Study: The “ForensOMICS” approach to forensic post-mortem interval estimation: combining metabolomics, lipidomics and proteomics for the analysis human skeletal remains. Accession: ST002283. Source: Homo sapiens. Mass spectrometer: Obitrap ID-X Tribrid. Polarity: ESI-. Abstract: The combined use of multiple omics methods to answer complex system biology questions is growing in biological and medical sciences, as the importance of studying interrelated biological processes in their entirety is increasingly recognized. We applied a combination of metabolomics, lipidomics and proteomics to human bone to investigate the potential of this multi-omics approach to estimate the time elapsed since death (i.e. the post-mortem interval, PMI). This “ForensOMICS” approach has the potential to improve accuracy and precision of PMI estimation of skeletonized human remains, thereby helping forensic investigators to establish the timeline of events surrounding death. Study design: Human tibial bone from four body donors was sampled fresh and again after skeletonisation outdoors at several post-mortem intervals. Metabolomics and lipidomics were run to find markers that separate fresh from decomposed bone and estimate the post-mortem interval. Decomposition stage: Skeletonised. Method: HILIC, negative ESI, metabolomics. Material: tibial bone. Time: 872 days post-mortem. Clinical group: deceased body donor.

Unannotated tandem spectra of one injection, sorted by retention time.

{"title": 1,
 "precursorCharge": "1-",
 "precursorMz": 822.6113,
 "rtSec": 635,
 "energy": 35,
 "mz_values": [107.866, 117.050, 174.807, 180.100, 184.917, 187.234, 193.921, 203.154, 217.113, 221.840, 251.949, 568.016, 637.603],
 "intensity_values": [60, 56, 79, 88, 72, 66, 68, 84, 79, 86, 88, 100, 95]}

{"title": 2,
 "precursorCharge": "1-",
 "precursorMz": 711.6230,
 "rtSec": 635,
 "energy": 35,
 "mz_values": [104.890, 112.985, 163.860, 234.927, 265.879, 301.353, 422.944, 434.202],
 "intensity_values": [100, 64, 68, 66, 62, 77, 65, 70]}

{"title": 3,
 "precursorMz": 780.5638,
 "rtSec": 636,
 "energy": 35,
 "mz_values": [114.916, 119.835, 129.927, 143.977, 154.905, 170.193, 174.956, 201.866, 239.143, 251.195, 304.912, 461.380, 498.409, 587.407, 628.313, 660.462],
 "intensity_values": [23, 26, 24, 26, 31, 33, 38, 37, 31, 30, 100, 41, 34, 34, 39, 39]}

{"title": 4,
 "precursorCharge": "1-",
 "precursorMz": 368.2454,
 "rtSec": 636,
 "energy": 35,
 "mz_values": [80.995, 114.900, 141.988, 199.044, 224.076, 225.961, 294.309, 324.091, 351.765],
 "intensity_values": [35, 37, 37, 61, 76, 37, 38, 100, 37]}

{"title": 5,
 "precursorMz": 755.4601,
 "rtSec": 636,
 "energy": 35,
 "mz_values": [88.988, 104.989, 148.141, 159.894, 224.090, 371.228, 390.414, 393.003, 395.935, 519.217, 577.357, 619.404, 709.455],
 "intensity_values": [6, 8, 11, 10, 13, 13, 12, 12, 13, 14, 98, 44, 100]}

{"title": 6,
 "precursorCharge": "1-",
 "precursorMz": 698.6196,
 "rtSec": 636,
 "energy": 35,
 "mz_values": [89.893, 116.942, 332.002, 372.008, 480.211, 576.457, 638.886],
 "intensity_values": [85, 93, 77, 100, 81, 82, 86]}

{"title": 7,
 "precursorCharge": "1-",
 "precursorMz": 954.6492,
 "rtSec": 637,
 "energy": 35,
 "mz_values": [255.913, 277.892, 299.053, 315.322, 362.100, 443.389, 776.547, 777.542, 819.583, 891.621, 905.210, 909.646],
 "intensity_values": [5, 5, 5, 5, 4, 5, 7, 27, 8, 7, 6, 100]}

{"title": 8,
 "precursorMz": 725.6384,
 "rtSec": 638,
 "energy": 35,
 "mz_values": [101.021, 104.886, 127.944, 184.201, 199.124, 256.853, 270.040, 271.300, 309.965, 330.728, 425.830],
 "intensity_values": [64, 63, 69, 66, 73, 65, 65, 69, 100, 75, 72]}

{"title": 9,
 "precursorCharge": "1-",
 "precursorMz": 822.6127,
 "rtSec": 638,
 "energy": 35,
 "mz_values": [88.971, 90.118, 100.933, 140.952, 161.999, 210.220, 293.790, 295.289, 316.853, 407.087, 437.241, 452.493, 642.637, 687.485, 759.529, 761.504, 777.535],
 "intensity_values": [3, 3, 4, 5, 6, 6, 6, 7, 6, 6, 7, 7, 7, 12, 12, 10, 100]}

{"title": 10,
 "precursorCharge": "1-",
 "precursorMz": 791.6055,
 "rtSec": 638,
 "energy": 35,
 "mz_values": [103.854, 115.130, 161.111, 407.338, 505.382, 627.517, 655.550, 699.556, 731.862, 745.599],
 "intensity_values": [6, 6, 6, 9, 9, 33, 100, 14, 9, 65]}

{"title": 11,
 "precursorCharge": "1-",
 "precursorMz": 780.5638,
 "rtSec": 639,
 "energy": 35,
 "mz_values": [88.893, 145.025, 145.825, 174.955, 304.911, 311.123, 387.080, 415.693, 546.562, 649.213],
 "intensity_values": [31, 63, 49, 100, 98, 68, 75, 70, 92, 85]}

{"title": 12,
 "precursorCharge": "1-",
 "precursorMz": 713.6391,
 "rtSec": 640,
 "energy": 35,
 "mz_values": [181.166, 351.397, 377.695, 496.082, 546.912, 557.377, 587.775, 677.398],
 "intensity_values": [75, 90, 82, 89, 99, 89, 90, 100]}

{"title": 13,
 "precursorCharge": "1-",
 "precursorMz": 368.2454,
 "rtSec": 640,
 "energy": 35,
 "mz_values": [86.055, 93.014, 199.045, 218.246, 224.076, 265.965, 296.097, 309.301, 324.091],
 "intensity_values": [32, 37, 36, 37, 47, 33, 55, 37, 100]}

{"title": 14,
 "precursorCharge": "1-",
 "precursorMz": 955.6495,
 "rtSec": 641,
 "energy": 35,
 "mz_values": [110.896, 165.823, 220.171, 225.044, 367.227, 405.670, 455.234, 699.680, 777.543, 819.583, 891.626, 909.645],
 "intensity_values": [3, 4, 4, 4, 6, 4, 5, 6, 41, 19, 7, 100]}

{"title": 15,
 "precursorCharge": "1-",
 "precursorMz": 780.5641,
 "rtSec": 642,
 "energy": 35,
 "mz_values": [89.060, 94.068, 102.089, 104.879, 109.965, 180.225, 209.784, 213.766, 225.017, 278.961, 304.912, 378.112, 440.883, 753.962],
 "intensity_values": [30, 33, 42, 46, 43, 54, 62, 67, 62, 68, 100, 72, 75, 74]}

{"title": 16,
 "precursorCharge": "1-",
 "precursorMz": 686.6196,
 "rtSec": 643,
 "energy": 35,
 "mz_values": [129.147, 428.832, 508.325, 640.421],
 "intensity_values": [26, 28, 100, 58]}

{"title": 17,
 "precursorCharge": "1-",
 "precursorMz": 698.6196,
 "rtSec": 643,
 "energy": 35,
 "mz_values": [136.143, 285.814, 494.748, 504.784, 524.418, 652.651, 662.081, 698.622],
 "intensity_values": [51, 53, 58, 49, 54, 74, 57, 100]}

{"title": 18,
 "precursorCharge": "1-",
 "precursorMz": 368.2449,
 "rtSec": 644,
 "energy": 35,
 "mz_values": [65.986, 87.998, 107.069, 199.044, 224.076, 296.097, 324.091, 333.979],
 "intensity_values": [18, 25, 24, 28, 52, 57, 100, 23]}

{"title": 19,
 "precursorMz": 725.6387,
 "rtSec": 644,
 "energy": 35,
 "mz_values": [89.041, 104.872, 121.057, 382.249, 431.034],
 "intensity_values": [74, 84, 69, 100, 86]}

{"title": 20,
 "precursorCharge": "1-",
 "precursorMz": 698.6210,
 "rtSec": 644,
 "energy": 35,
 "mz_values": [86.985, 88.012, 95.066, 99.997, 120.109, 126.863, 126.914, 154.924, 187.230, 206.090, 483.350, 519.342, 522.344, 635.992],
 "intensity_values": [54, 54, 48, 48, 57, 50, 47, 55, 52, 61, 79, 62, 100, 57]}

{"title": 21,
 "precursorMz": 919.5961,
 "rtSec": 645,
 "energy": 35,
 "mz_values": [609.507, 627.518, 741.603, 741.681, 873.698],
 "intensity_values": [3, 3, 100, 3, 37]}

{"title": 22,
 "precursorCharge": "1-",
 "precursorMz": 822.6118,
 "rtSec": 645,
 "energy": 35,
 "mz_values": [94.943, 96.055, 104.849, 116.096, 139.816, 158.975, 192.978, 223.981, 235.122, 239.040, 311.814, 326.276, 385.443, 813.389],
 "intensity_values": [52, 53, 51, 57, 74, 90, 81, 96, 88, 92, 94, 78, 84, 100]}

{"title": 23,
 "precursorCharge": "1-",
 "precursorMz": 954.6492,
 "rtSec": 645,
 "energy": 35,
 "mz_values": [101.071, 101.075, 107.055, 108.939, 110.924, 135.140, 167.010, 211.944, 302.785, 405.676, 598.893, 776.550, 777.540, 819.581, 891.628, 909.647, 928.117],
 "intensity_values": [3, 3, 2, 2, 3, 3, 4, 4, 4, 5, 4, 6, 33, 18, 8, 100, 4]}

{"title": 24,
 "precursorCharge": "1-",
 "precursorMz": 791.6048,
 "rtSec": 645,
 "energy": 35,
 "mz_values": [102.881, 108.851, 120.984, 159.987, 175.990, 192.109, 192.231, 246.898, 434.340, 504.006, 627.516, 655.549, 745.401, 745.601],
 "intensity_values": [8, 7, 7, 10, 12, 10, 11, 11, 14, 11, 16, 100, 15, 79]}

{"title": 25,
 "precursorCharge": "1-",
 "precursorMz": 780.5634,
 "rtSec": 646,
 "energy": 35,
 "mz_values": [94.124, 99.065, 237.906, 251.913, 299.111, 304.912, 372.897],
 "intensity_values": [35, 38, 67, 75, 66, 76, 100]}

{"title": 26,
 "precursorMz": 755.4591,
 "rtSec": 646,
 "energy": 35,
 "mz_values": [103.045, 104.891, 243.228, 548.794, 577.358, 619.402, 709.454],
 "intensity_values": [7, 10, 14, 14, 100, 27, 69]}

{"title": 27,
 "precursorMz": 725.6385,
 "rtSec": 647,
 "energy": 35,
 "mz_values": [122.960, 176.995, 179.959, 633.683],
 "intensity_values": [97, 86, 93, 100]}

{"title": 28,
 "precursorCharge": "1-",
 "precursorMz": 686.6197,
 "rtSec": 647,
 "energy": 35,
 "mz_values": [82.902, 112.984, 279.738, 402.066, 507.534, 508.324, 552.923, 632.691, 640.420],
 "intensity_values": [29, 34, 27, 31, 28, 100, 30, 30, 48]}

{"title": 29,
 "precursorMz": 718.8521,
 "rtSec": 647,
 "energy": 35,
 "mz_values": [112.989, 134.987, 134.993, 172.818, 174.956, 242.943, 296.070, 310.930, 378.918],
 "intensity_values": [21, 24, 19, 21, 100, 50, 23, 42, 48]}

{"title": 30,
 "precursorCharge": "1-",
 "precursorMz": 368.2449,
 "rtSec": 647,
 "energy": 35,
 "mz_values": [116.906, 167.210, 171.178, 185.981, 224.076, 230.825, 296.097, 311.680, 324.092],
 "intensity_values": [37, 42, 44, 39, 100, 38, 55, 38, 92]}

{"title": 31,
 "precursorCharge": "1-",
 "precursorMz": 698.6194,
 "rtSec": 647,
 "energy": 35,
 "mz_values": [93.994, 104.870, 120.071, 131.942, 467.149, 609.194, 652.654],
 "intensity_values": [33, 44, 33, 32, 35, 40, 100]}

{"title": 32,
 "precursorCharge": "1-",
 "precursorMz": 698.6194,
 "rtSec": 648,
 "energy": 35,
 "mz_values": [114.943, 144.028, 192.133, 253.846, 262.003, 276.706, 351.718, 405.688, 462.201],
 "intensity_values": [79, 80, 100, 83, 77, 81, 89, 70, 98]}

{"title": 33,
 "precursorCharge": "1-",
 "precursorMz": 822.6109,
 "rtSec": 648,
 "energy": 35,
 "mz_values": [96.042, 110.119, 175.803, 186.799, 230.228, 477.936, 713.820],
 "intensity_values": [49, 46, 70, 76, 100, 87, 97]}

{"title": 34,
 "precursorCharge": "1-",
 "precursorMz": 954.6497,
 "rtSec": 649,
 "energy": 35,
 "mz_values": [106.849, 113.041, 137.830, 157.104, 218.230, 277.020, 282.354, 344.812, 385.960, 713.035, 777.543, 779.514, 819.581, 849.568, 891.626, 909.553, 909.646],
 "intensity_values": [3, 3, 4, 4, 5, 5, 6, 5, 5, 5, 39, 6, 15, 6, 6, 9, 100]}

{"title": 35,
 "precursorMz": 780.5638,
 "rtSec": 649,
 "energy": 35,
 "mz_values": [91.043, 98.133, 117.954, 121.848, 125.052, 163.114, 228.253, 286.836, 304.913],
 "intensity_values": [42, 45, 49, 52, 46, 66, 76, 78, 100]}

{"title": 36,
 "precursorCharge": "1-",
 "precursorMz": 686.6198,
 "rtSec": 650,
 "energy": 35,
 "mz_values": [336.200, 393.832, 405.957, 508.323, 640.421],
 "intensity_values": [28, 24, 29, 100, 68]}

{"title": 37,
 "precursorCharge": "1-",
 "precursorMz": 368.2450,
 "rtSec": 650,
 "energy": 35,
 "mz_values": [181.034, 202.815, 203.125, 224.076, 296.097, 315.004, 324.092, 349.686],
 "intensity_values": [25, 24, 20, 38, 50, 22, 100, 28]}

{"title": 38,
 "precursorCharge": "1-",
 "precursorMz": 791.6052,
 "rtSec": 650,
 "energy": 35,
 "mz_values": [115.145, 124.929, 130.152, 136.054, 167.957, 177.925, 184.085, 351.902, 627.519, 655.550, 663.588, 745.401, 745.600],
 "intensity_values": [5, 5, 6, 5, 7, 7, 9, 7, 23, 100, 8, 13, 63]}

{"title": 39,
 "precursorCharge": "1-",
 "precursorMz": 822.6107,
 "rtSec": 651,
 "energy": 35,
 "mz_values": [88.994, 104.930, 130.121, 133.131, 152.879, 267.201, 598.872],
 "intensity_values": [36, 53, 53, 60, 58, 73, 100]}

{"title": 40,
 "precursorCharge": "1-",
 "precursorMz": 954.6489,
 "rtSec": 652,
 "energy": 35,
 "mz_values": [108.979, 165.845, 169.125, 182.843, 184.853, 193.934, 209.118, 330.058, 367.144, 446.021, 613.861, 640.426, 777.544, 802.572, 819.583, 882.915, 891.622, 909.646],
 "intensity_values": [4, 3, 3, 3, 3, 4, 4, 4, 6, 4, 5, 5, 34, 5, 14, 5, 6, 100]}

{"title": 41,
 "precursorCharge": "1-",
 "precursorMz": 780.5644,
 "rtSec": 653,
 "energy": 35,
 "mz_values": [93.903, 98.133, 102.967, 104.869, 111.915, 123.928, 149.822, 155.967, 216.951, 304.912, 317.772, 335.723, 467.775, 510.587, 524.800],
 "intensity_values": [27, 24, 34, 29, 34, 34, 39, 38, 39, 100, 49, 47, 46, 52, 54]}

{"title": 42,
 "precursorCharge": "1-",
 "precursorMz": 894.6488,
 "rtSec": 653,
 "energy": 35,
 "mz_values": [104.883, 121.942, 125.158, 127.989, 195.960, 239.797, 674.889, 825.958, 848.771],
 "intensity_values": [57, 47, 48, 46, 69, 65, 78, 84, 100]}

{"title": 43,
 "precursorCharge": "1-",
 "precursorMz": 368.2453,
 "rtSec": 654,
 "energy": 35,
 "mz_values": [82.951, 98.078, 112.030, 118.859, 170.957, 199.045, 224.075, 296.096, 324.092],
 "intensity_values": [25, 25, 25, 25, 26, 32, 52, 60, 100]}

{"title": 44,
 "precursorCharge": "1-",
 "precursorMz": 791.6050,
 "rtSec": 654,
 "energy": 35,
 "mz_values": [89.885, 92.083, 93.911, 113.955, 135.110, 207.218, 389.699, 485.347, 501.892, 508.782, 561.447, 627.518, 655.550, 745.599],
 "intensity_values": [4, 5, 5, 5, 6, 7, 9, 10, 9, 11, 10, 34, 100, 94]}

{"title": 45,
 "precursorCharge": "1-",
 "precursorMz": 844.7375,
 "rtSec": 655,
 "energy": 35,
 "mz_values": [91.878, 108.014, 174.955, 174.969, 196.176, 210.063, 231.040, 246.154, 253.216, 279.231, 281.247, 367.161, 453.268, 627.519, 759.607],
 "intensity_values": [16, 18, 30, 30, 29, 37, 31, 27, 43, 100, 90, 33, 32, 54, 53]}

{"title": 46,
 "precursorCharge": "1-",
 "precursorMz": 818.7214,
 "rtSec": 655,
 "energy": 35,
 "mz_values": [102.102, 118.077, 169.797, 205.852, 213.773, 219.743, 245.119, 252.143, 253.216, 255.231, 281.248, 573.630, 595.034, 641.534],
 "intensity_values": [13, 16, 25, 25, 22, 24, 26, 27, 43, 100, 59, 34, 29, 35]}

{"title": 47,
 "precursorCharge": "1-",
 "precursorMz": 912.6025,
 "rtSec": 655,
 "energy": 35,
 "mz_values": [104.894, 153.186, 235.245, 266.983, 315.907, 324.404, 327.306, 371.153, 428.076, 512.518, 629.785, 759.523, 776.549, 798.733, 850.566, 866.597],
 "intensity_values": [2, 3, 4, 3, 4, 4, 3, 3, 4, 4, 4, 5, 19, 4, 5, 100]}

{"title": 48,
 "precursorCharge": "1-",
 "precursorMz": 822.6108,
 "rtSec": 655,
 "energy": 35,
 "mz_values": [92.047, 101.870, 103.030, 123.909, 153.051, 190.015, 204.985, 287.093, 302.673, 310.180, 555.411],
 "intensity_values": [51, 44, 67, 59, 86, 91, 88, 97, 85, 82, 100]}

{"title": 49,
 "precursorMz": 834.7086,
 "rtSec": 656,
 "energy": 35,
 "mz_values": [112.985, 117.910, 166.022, 183.146, 242.138, 314.840, 381.827, 646.866, 656.552, 665.381, 788.648, 815.013],
 "intensity_values": [12, 11, 12, 15, 14, 14, 15, 16, 100, 17, 83, 16]}

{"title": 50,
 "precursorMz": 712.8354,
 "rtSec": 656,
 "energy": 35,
 "mz_values": [101.055, 163.191, 174.956, 214.748, 245.041, 304.915, 331.188, 372.901, 391.753, 440.890, 546.011, 666.593],
 "intensity_values": [18, 15, 53, 19, 18, 100, 17, 37, 19, 21, 18, 68]}

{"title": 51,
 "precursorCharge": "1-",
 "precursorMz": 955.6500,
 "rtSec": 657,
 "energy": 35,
 "mz_values": [101.075, 150.161, 177.123, 264.018, 267.212, 341.019, 374.021, 403.225, 514.838, 582.456, 605.151, 687.482, 774.541, 776.554, 777.545, 819.582, 909.647, 909.750],
 "intensity_values": [3, 3, 3, 4, 3, 5, 4, 4, 4, 4, 4, 4, 6, 4, 37, 21, 100, 5]}

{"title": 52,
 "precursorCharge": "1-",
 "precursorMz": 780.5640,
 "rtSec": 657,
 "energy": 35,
 "mz_values": [121.953, 152.137, 154.910, 163.145, 174.955, 204.157, 253.137, 271.709, 632.097, 633.091, 676.266],
 "intensity_values": [56, 72, 62, 60, 94, 75, 69, 75, 96, 87, 100]}

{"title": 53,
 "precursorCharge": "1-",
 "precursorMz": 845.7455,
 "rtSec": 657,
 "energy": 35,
 "mz_values": [88.998, 122.015, 124.923, 148.079, 194.143, 279.233, 280.236, 281.247, 540.680, 541.225, 563.501, 845.755],
 "intensity_values": [8, 12, 9, 13, 12, 23, 17, 100, 16, 19, 16, 42]}

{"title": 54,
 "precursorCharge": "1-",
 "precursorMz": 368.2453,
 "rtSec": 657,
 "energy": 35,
 "mz_values": [68.084, 109.854, 159.065, 183.050, 224.076, 231.930, 253.179, 296.097, 318.688, 324.092],
 "intensity_values": [39, 38, 38, 38, 47, 39, 40, 48, 42, 100]}

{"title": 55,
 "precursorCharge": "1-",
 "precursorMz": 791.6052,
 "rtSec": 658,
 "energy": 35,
 "mz_values": [111.073, 133.037, 159.892, 238.781, 627.518, 655.550, 717.996, 745.599, 769.105],
 "intensity_values": [6, 7, 7, 9, 37, 100, 9, 81, 11]}

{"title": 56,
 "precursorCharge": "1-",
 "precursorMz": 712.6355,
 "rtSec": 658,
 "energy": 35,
 "mz_values": [158.016, 183.036, 294.822, 379.337, 494.129, 524.815, 526.780, 541.091, 577.359],
 "intensity_values": [50, 61, 52, 66, 57, 60, 67, 58, 100]}

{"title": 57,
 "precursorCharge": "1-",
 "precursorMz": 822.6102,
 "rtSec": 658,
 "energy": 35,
 "mz_values": [103.143, 104.948, 124.060, 144.900, 222.072, 233.278, 288.985, 305.056, 334.964, 761.510, 769.122, 777.534, 798.009],
 "intensity_values": [5, 9, 6, 6, 7, 8, 7, 8, 9, 13, 8, 100, 8]}

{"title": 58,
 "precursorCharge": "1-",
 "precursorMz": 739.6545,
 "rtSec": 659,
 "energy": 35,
 "mz_values": [107.114, 127.927, 142.865, 162.187, 171.179, 192.831, 209.194, 392.385, 439.261, 501.764],
 "intensity_values": [53, 62, 60, 83, 66, 91, 75, 81, 84, 100]}

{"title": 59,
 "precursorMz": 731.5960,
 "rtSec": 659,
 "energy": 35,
 "mz_values": [109.125, 216.113, 262.913, 461.307, 462.287, 463.290, 552.340, 553.340, 595.388, 612.872, 685.439, 731.600],
 "intensity_values": [9, 9, 8, 100, 14, 26, 14, 21, 29, 8, 47, 59]}

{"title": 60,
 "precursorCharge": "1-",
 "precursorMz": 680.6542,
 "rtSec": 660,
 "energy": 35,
 "mz_values": [91.098, 164.056, 176.161, 202.085, 238.927, 290.012, 301.108, 629.227],
 "intensity_values": [88, 83, 87, 93, 100, 92, 91, 95]}

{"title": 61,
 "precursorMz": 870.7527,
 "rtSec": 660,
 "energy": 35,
 "mz_values": [104.924, 106.884, 197.790, 281.248, 367.373, 548.848, 572.508, 692.824, 754.083, 829.894],
 "intensity_values": [39, 24, 35, 100, 42, 48, 44, 54, 47, 48]}

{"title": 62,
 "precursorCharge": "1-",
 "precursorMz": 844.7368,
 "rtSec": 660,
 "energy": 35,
 "mz_values": [104.855, 110.077, 165.972, 167.028, 189.010, 210.782, 279.231, 290.038, 327.294, 392.114, 459.278, 620.347, 627.519, 627.585, 799.363],
 "intensity_values": [23, 18, 30, 23, 24, 26, 100, 27, 27, 30, 29, 32, 70, 29, 37]}

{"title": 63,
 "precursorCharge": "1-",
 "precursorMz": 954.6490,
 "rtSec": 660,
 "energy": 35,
 "mz_values": [137.114, 156.061, 327.967, 620.026, 761.497, 777.544, 819.581, 891.626, 909.646],
 "intensity_values": [3, 3, 4, 5, 4, 31, 15, 5, 100]}

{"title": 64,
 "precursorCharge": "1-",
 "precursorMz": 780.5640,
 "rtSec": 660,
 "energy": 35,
 "mz_values": [104.849, 120.937, 174.955, 221.118, 233.894, 297.097, 647.141, 655.150, 712.065, 744.176],
 "intensity_values": [61, 96, 93, 90, 83, 96, 92, 100, 90, 93]}

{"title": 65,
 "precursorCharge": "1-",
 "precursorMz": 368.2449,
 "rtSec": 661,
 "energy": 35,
 "mz_values": [93.922, 104.961, 179.870, 224.076, 226.150, 268.066, 286.134, 296.098, 324.092],
 "intensity_values": [38, 30, 35, 72, 35, 36, 31, 49, 100]}

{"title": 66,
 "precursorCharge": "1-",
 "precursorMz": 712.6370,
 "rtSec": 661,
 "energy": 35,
 "mz_values": [104.910, 133.833, 166.190, 174.956, 231.883, 277.149, 304.914, 316.716, 372.903, 436.329, 666.995, 712.639],
 "intensity_values": [26, 25, 25, 32, 24, 27, 100, 29, 39, 32, 26, 37]}

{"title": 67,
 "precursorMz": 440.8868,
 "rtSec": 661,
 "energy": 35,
 "mz_values": [67.097, 146.960, 153.838, 168.121, 174.955, 235.811, 288.936, 304.913],
 "intensity_values": [4, 25, 4, 5, 100, 4, 5, 95]}

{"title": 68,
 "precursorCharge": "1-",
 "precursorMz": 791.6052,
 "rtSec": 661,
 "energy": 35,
 "mz_values": [98.134, 100.088, 107.072, 107.089, 131.909, 133.099, 139.106, 143.846, 185.868, 237.792, 257.897, 279.219, 524.314, 604.696, 627.517, 655.549, 745.600, 768.896],
 "intensity_values": [4, 5, 4, 4, 6, 6, 5, 6, 6, 6, 8, 7, 8, 8, 37, 100, 58, 9]}

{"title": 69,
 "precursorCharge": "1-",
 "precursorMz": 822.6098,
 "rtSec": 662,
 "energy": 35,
 "mz_values": [89.887, 122.891, 177.963, 210.835, 782.927],
 "intensity_values": [46, 67, 77, 90, 100]}

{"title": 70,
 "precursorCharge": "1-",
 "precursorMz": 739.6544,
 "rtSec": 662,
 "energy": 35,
 "mz_values": [145.163, 193.826, 459.351, 505.770, 543.858],
 "intensity_values": [56, 72, 78, 100, 83]}

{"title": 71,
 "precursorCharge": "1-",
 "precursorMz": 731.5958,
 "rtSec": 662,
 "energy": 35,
 "mz_values": [104.861, 244.106, 359.952, 453.989, 461.308, 462.286, 463.290, 491.089, 491.188, 552.338, 553.341, 595.389, 685.440, 731.602],
 "intensity_values": [3, 2, 2, 3, 100, 5, 8, 3, 3, 4, 11, 8, 14, 79]}

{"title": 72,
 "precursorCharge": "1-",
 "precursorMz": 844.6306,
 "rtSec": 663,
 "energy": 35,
 "mz_values": [104.884, 108.047, 109.893, 113.155, 136.108, 142.983, 170.893, 188.011, 209.854, 210.228, 230.953, 359.168, 401.682, 627.515],
 "intensity_values": [44, 48, 52, 62, 62, 67, 65, 70, 77, 70, 78, 92, 77, 100]}

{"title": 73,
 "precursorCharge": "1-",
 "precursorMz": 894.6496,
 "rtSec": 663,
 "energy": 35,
 "mz_values": [122.032, 143.886, 151.130, 213.180, 225.082, 362.993, 519.295, 689.496],
 "intensity_values": [62, 84, 74, 96, 91, 91, 95, 100]}

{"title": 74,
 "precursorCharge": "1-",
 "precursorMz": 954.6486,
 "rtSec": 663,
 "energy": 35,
 "mz_values": [97.933, 113.916, 135.081, 141.026, 145.907, 147.817, 184.184, 246.857, 265.204, 272.751, 482.156, 776.547, 777.227, 777.545, 802.571, 819.578, 909.647, 943.874],
 "intensity_values": [3, 4, 3, 3, 3, 4, 4, 5, 4, 5, 5, 8, 5, 33, 6, 14, 100, 6]}
